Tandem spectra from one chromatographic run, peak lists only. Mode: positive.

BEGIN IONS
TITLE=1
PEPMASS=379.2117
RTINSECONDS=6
149.0226 135
154.9317 53
172.9438 171
196.9418 79
198.9531 49
214.9535 999
216.9494 62
217.0192 58
232.9636 236
256.9404 45
256.9637 208
256.9925 107
258.9568 190
274.9767 93
275.0150 83
276.9636 49
276.9817 68
318.9594 94
319.0020 86
319.0454 56
336.9730 45
337.0113 67
END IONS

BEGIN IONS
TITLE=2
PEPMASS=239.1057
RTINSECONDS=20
56.0484 51
70.0626 241
84.0765 104
88.0713 243
97.0708 157
98.0792 29
99.0864 157
100.0704 54
112.0930 153
113.1007 32
120.0044 44
128.0867 194
131.1102 999
134.0189 30
143.1091 130
152.0284 500
164.0276 97
166.0429 32
192.0446 222
195.0680 61
221.0820 97
237.0757 93
END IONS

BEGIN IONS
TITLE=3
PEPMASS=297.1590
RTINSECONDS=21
59.0626 310
80.9484 49
82.9455 22
96.9220 134
98.9190 78
114.8921 20
116.8913 48
131.1169 52
132.9863 19
152.0354 22
156.8769 16
188.9499 37
190.9466 24
192.1003 37
214.8351 51
236.8844 48
238.8794 98
239.1051 815
297.1571 999
END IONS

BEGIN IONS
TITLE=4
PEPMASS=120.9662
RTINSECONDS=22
61.0411 897
61.0616 36
61.0691 61
61.0812 18
79.9900 328
120.9664 999
END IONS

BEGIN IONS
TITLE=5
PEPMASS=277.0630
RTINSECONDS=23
96.9224 167
112.8958 999
136.9393 68
277.0617 390
END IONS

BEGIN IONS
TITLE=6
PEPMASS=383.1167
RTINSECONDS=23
112.8958 29
120.9660 163
136.9400 999
202.9692 624
203.0523 126
218.9426 638
219.0254 26
262.9908 88
276.9861 41
284.8070 26
284.9718 519
300.9455 843
323.0110 26
383.1127 30
END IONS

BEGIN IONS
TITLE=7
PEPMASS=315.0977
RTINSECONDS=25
112.8933 11
114.8920 15
120.9666 11
135.0030 68
150.9748 360
195.1398 8
202.9694 9
232.9896 62
233.0562 47
254.9755 37
255.1539 11
255.1598 8
271.0990 16
315.0970 999
END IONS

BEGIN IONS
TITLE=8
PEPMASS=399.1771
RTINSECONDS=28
136.9391 109
137.0366 20
139.0171 24
153.0317 22
180.0547 35
211.0712 22
218.9432 92
219.0284 23
234.9173 26
253.0816 26
267.0892 34
269.0799 102
269.1142 27
285.1114 16
300.9453 96
311.1259 41
316.9197 58
317.0524 52
317.0966 19
325.1102 20
338.9834 18
399.1746 999
END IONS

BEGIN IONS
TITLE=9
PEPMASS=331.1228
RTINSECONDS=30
104.9927 956
270.9445 105
271.1029 999
273.1347 20
287.0508 24
289.1109 27
314.1562 25
331.1245 702
END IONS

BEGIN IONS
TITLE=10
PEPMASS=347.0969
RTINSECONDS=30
120.9664 999
265.1676 23
287.0756 792
311.1891 22
329.2154 49
347.0956 342
END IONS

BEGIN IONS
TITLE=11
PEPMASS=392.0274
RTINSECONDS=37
85.0797 76
157.1031 34
271.9355 430
332.0447 250
374.2452 477
375.2484 239
376.2578 999
END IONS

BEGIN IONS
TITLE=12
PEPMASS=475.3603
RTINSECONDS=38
59.0633 361
60.0665 75
100.1134 71
292.2043 23
302.1877 46
355.0812 27
376.2577 975
415.2125 87
433.2119 30
458.2281 50
475.3617 999
END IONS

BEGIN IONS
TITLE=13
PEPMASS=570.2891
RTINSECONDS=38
116.9695 134
134.9788 45
195.0362 999
376.2604 31
389.9962 20
570.2850 929
END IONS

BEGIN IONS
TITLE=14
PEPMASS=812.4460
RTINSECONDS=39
398.2401 999
414.2153 39
425.1349 109
426.1373 79
454.1685 22
812.4413 159
END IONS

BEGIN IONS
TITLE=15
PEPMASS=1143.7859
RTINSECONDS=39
376.2581 531
393.2855 999
751.5076 282
768.5342 816
1143.7834 178
END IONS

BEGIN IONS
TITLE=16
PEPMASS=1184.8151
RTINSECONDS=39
376.2588 22
434.3115 999
809.5608 312
1184.8055 155
END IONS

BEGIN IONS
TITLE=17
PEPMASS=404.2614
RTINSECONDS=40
69.0356 37
93.0721 38
105.0711 410
111.0453 21
119.0508 20
121.0652 301
129.0561 46
147.0645 64
267.1236 158
281.1009 32
331.1326 47
369.1750 30
387.1800 999
404.2624 130
END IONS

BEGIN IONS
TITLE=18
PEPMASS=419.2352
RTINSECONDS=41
59.0633 275
149.0199 20
176.1087 18
204.1042 29
205.1000 19
232.9798 41
238.9360 36
298.9615 55
336.9212 64
337.1078 167
337.1510 12
337.2002 12
338.9622 49
357.1559 19
358.9665 19
359.1069 63
361.1571 32
377.1444 19
389.1871 336
402.2636 33
404.2110 144
419.2358 999
END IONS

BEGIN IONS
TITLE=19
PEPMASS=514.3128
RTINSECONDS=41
83.0879 24
100.1134 143
119.0892 85
123.0830 7
135.0821 36
138.0944 5
139.1187 9
269.0685 7
281.1403 11
384.1526 15
414.2184 43
415.2086 103
415.2287 24
416.2213 27
512.6884 10
514.3137 999
END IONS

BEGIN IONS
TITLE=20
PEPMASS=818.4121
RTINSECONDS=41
119.0870 135
135.0785 38
281.1384 89
387.1808 248
387.2319 21
398.2429 22
404.2088 96
404.2521 30
404.2741 49
414.2095 311
415.2090 999
416.2196 108
432.2360 599
453.1634 78
454.1816 34
818.4092 299
END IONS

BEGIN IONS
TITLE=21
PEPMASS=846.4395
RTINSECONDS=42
119.0859 95
135.0808 28
281.1371 55
415.2099 999
432.2357 505
846.4359 191
END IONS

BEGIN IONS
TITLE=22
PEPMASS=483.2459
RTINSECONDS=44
59.0657 19
69.0467 274
119.0867 151
135.0765 13
136.9467 16
195.0408 55
281.1403 14
283.1736 67
353.1437 29
362.9256 37
364.1689 21
365.2083 24
378.9599 48
385.1233 56
385.1646 16
388.2410 49
401.1087 22
404.8935 17
415.2080 165
423.1025 23
430.2301 23
483.2414 999
END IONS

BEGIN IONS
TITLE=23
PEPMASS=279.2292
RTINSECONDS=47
54.9867 27
98.9757 999
116.9840 64
149.0226 296
158.9962 720
159.0318 311
173.0509 37
177.0059 179
177.0446 82
201.0458 335
205.0834 24
219.0186 90
219.0564 175
219.0920 45
237.0328 35
237.0702 30
237.0957 31
261.2188 23
END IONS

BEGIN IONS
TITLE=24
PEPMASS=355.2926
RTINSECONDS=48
59.0619 326
91.0534 100
105.0328 95
119.0847 500
120.0887 390
145.0986 50
146.1031 61
158.1036 52
175.0745 60
176.0806 100
201.0912 111
202.0910 68
219.1103 49
234.1346 62
260.1050 56
274.1698 61
292.1737 107
302.1600 67
320.1717 781
337.2701 73
338.1819 999
355.2906 298
END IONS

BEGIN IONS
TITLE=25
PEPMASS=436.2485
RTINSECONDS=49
59.0624 64
99.0439 104
100.1153 63
101.0519 63
113.0923 67
115.0788 101
123.0441 70
123.0801 70
157.0836 197
183.1231 57
197.0791 44
274.9359 104
327.2247 76
332.1422 76
335.1687 77
335.1765 192
376.2544 81
376.2696 162
396.2150 292
401.2425 210
419.2507 471
436.2515 999
END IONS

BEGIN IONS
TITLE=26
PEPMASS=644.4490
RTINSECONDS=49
59.0591 59
59.0741 19
117.0900 44
175.1354 21
230.2470 611
233.1694 49
281.1547 95
329.1494 44
346.0218 120
347.1617 215
364.1847 31
395.2295 64
450.3060 860
586.2764 117
627.1181 40
627.4433 40
644.4506 999
END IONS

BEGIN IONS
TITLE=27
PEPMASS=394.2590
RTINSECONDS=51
119.0860 41
208.1121 30
210.1326 24
294.1902 33
303.1857 50
308.1948 24
309.2009 75
310.2029 94
359.2462 22
376.2516 169
377.1640 22
377.2141 38
377.2628 999
394.2601 504
END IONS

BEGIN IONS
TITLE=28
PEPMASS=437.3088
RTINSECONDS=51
57.0724 35
59.0622 26
195.0480 22
207.1138 46
224.1369 30
256.9658 230
274.9783 101
290.1830 27
303.1179 48
308.1966 390
318.1817 42
353.1891 24
355.1705 24
374.2432 300
377.0769 24
392.2548 999
402.2276 46
402.3158 25
407.1816 25
420.2357 32
420.2448 39
437.3112 575
END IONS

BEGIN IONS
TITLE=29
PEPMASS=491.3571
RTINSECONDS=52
59.0641 86
100.1132 58
116.9670 40
164.9876 45
165.2152 43
195.0352 259
207.1090 57
308.1963 309
311.1937 35
374.2411 158
392.2529 999
393.2305 26
431.1428 119
431.2058 46
450.2812 28
474.3486 43
491.3617 999
END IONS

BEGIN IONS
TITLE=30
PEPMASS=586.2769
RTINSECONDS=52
116.9671 108
134.9783 24
195.0350 999
308.1951 22
392.2505 86
586.2797 929
END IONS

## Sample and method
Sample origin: Mus musculus
Material: Plasma
Genotype: db/db diabetic
Health: diabetic
Method: positive ion mode
Data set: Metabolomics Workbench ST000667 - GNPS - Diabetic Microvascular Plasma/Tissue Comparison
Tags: Metabolomics Workbench, ST000667, MS analysis
